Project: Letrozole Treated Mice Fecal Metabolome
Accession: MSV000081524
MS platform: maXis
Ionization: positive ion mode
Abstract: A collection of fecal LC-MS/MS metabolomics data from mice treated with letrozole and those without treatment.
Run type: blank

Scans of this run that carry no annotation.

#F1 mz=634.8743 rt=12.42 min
[226.9467,100]
[229.1372,10]
[259.0087,8]
[261.0974,8]
[294.9355,9]
[351.7192,10]
[362.9173,14]
[365.1385,15]
[431.9253,8]
[453.8581,8]

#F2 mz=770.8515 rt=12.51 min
[158.9619,19]
[226.9479,100]
[298.9798,11]
[333.2108,10]
[338.1058,18]
[363.9309,11]
[373.2258,13]
[513.3340,11]
[635.4730,13]
[636.4277,11]

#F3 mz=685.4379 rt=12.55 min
[117.0857,13]
[233.1722,5]
[365.1354,8]
[366.1380,6]
[373.2259,5]
[489.3167,6]
[497.2737,6]
[667.4206,5]
[679.4852,5]
[685.4380,100]

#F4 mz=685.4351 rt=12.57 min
[133.0866,3]
[226.9494,6]
[338.1085,3]
[367.1387,3]
[402.7580,3]
[552.3162,4]
[553.3372,3]
[609.3776,3]
[665.4641,4]
[685.4350,100]

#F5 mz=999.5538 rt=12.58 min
[337.1028,100]
[338.1066,18]
[685.4313,11]
[686.4359,6]

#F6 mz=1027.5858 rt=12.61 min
[365.1338,100]
[366.1401,29]
[685.4310,15]

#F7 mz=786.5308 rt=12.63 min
[124.0812,100]
[157.1167,11]
[226.9506,11]
[311.0147,19]
[445.2254,25]
[764.1790,11]
[783.5280,18]
[783.8601,36]
[784.2017,36]
[784.5297,23]

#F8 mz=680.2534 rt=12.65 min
[337.1029,46]
[338.1037,8]
[365.1334,100]
[366.1383,21]
[495.2672,10]
[551.3265,14]
[607.3861,13]
[608.3895,4]
[663.4489,6]

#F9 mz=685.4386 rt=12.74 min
[226.9554,17]
[256.9667,11]
[337.1037,11]
[365.1356,8]
[449.2925,9]
[465.2772,12]
[496.3217,11]
[665.4728,10]
[676.9576,9]
[685.4346,100]

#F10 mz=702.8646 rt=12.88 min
[135.0021,10]
[158.9622,16]
[186.1207,17]
[216.9246,16]
[226.9486,100]
[351.2270,10]
[362.9240,18]
[365.1370,97]
[430.9205,14]
[453.8468,12]

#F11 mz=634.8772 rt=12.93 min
[158.9613,42]
[181.9458,9]
[218.9200,13]
[226.9491,100]
[250.2529,9]
[317.2118,9]
[317.8722,15]
[337.1003,9]
[365.1361,18]
[430.9151,8]

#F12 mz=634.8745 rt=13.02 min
[158.9610,28]
[205.0461,7]
[210.1158,7]
[226.7723,7]
[226.9496,100]
[294.9290,9]
[365.1324,19]
[371.6895,9]
[496.8224,8]
[508.2950,8]

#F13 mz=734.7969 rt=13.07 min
[216.9160,23]
[226.9495,100]
[362.9206,9]
[365.1298,13]
[430.9169,9]
[433.2258,9]
[447.2871,12]
[467.3111,11]
[679.4612,10]
[732.5093,10]

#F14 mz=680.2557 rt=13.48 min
[337.1026,54]
[338.1020,10]
[365.1342,100]
[366.1375,22]

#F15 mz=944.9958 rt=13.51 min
[246.9620,20]
[337.1039,54]
[576.7836,22]
[694.4582,33]
[815.0435,23]
[868.5880,21]
[945.0063,100]

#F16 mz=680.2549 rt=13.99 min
[337.1025,55]
[338.1054,8]
[365.1347,100]
[366.1367,21]

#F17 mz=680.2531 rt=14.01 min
[337.1028,41]
[338.1025,4]
[365.1346,100]
[366.1342,15]
